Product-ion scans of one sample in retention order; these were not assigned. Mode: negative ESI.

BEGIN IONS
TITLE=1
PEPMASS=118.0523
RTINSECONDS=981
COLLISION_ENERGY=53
53.924 18
72.010 31
74.025 100
100.098 22
118.053 25
END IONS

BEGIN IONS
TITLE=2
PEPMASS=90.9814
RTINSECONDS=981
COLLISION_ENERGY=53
56.325 87
59.034 83
59.165 100
66.123 98
67.356 100
END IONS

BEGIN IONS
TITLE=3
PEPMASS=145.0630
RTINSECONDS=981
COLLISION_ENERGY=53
52.916 63
91.993 100
104.971 84
107.956 98
END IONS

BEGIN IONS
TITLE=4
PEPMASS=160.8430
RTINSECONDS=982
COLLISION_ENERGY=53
50.314 55
83.910 71
86.703 79
89.310 71
91.993 98
124.331 67
132.462 68
160.844 100
END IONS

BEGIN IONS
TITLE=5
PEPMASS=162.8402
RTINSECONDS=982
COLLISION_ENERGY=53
50.677 55
54.225 47
61.988 100
62.430 62
62.831 62
63.617 53
91.384 55
91.989 64
162.841 77
END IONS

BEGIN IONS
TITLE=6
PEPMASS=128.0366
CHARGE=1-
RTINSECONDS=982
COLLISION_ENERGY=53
84.944 100
91.991 62
117.103 40
122.959 41
END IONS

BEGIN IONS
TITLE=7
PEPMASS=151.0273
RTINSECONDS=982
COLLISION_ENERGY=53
57.316 43
60.895 35
61.503 41
67.373 49
91.990 100
126.363 45
127.794 46
END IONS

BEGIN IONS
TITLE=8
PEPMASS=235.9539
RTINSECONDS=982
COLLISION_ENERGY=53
61.988 100
91.993 21
136.174 12
229.961 14
END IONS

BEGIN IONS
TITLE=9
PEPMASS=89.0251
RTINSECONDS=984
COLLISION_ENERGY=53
62.717 2
62.745 2
62.767 2
71.756 3
89.025 100
END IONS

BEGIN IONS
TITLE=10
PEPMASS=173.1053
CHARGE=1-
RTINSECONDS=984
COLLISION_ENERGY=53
105.279 5
131.084 100
136.815 4
154.948 7
173.106 9
END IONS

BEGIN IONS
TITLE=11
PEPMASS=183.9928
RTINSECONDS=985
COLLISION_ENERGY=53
68.996 100
69.999 51
80.955 11
109.923 9
112.987 13
113.990 21
137.162 11
END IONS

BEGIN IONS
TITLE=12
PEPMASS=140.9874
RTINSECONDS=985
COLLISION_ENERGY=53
53.988 79
56.656 99
106.549 95
130.841 100
END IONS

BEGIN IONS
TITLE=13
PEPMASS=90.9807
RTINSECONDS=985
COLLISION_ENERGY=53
53.315 88
66.944 96
70.428 100
83.835 92
84.314 91
END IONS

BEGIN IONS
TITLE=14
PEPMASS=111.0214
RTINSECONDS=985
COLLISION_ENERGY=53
60.078 40
78.960 100
91.991 45
111.021 63
END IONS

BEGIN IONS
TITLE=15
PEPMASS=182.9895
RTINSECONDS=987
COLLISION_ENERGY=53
68.996 100
112.987 24
END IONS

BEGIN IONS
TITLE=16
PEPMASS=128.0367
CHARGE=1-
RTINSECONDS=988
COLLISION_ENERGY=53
91.990 11
118.275 6
128.037 100
END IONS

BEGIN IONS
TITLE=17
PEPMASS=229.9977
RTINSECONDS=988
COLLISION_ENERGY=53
53.083 9
61.974 10
68.996 100
69.996 10
70.000 41
91.993 21
112.988 26
130.866 12
191.154 11
END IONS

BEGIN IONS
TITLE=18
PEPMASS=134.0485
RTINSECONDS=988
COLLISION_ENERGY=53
61.100 27
67.539 25
70.677 28
71.188 23
81.765 28
89.799 33
91.994 30
100.340 28
107.037 34
109.689 27
118.388 27
134.049 100
END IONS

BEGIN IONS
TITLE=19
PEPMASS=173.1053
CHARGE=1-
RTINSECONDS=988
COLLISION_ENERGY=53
61.988 81
63.310 24
65.336 23
86.199 26
91.993 100
132.087 93
END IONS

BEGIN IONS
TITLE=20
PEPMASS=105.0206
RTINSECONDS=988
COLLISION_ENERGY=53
54.842 22
56.293 18
57.430 17
59.014 100
91.992 24
END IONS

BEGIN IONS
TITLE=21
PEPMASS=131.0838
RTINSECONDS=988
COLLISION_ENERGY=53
52.085 64
55.607 68
63.474 62
76.871 70
91.833 76
91.992 100
100.676 76
END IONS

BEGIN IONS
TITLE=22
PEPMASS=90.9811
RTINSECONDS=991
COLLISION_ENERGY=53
72.689 100
END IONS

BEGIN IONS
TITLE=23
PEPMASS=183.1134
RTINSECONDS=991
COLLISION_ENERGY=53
68.996 100
112.987 25
END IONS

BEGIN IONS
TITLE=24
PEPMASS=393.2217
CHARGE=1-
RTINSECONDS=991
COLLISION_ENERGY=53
60.557 22
69.757 23
91.993 54
131.084 100
188.491 29
END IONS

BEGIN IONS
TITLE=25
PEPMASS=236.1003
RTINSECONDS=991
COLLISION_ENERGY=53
50.854 8
51.323 9
61.988 100
71.525 9
113.467 9
189.173 11
END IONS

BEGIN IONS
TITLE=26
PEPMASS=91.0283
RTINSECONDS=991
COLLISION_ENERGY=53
51.986 97
67.977 100
79.782 80
88.227 82
END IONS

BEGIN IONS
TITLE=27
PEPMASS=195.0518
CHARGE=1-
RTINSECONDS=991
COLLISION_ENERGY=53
50.723 59
58.825 61
59.160 43
59.577 57
87.774 61
91.992 100
121.330 58
187.896 58
END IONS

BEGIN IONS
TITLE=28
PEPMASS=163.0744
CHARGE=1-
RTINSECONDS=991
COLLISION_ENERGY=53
51.335 38
56.320 42
57.366 39
63.724 39
69.744 35
72.486 41
77.873 38
82.201 41
84.578 38
88.727 37
91.992 100
102.375 43
114.034 42
END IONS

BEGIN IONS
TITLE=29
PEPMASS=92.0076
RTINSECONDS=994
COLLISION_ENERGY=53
66.732 100
END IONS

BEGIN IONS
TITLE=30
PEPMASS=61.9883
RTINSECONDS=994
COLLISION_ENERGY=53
61.988 100
END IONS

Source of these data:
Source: Mus musculus
Acquired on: Thermo Q Exactive Orbitrap
Material: duodenum intestinal content
Time: 4 h after injection
Treatment: vehicle (saline)
Run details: sample source: Intestinal content; treatment group: Vehicle
Study: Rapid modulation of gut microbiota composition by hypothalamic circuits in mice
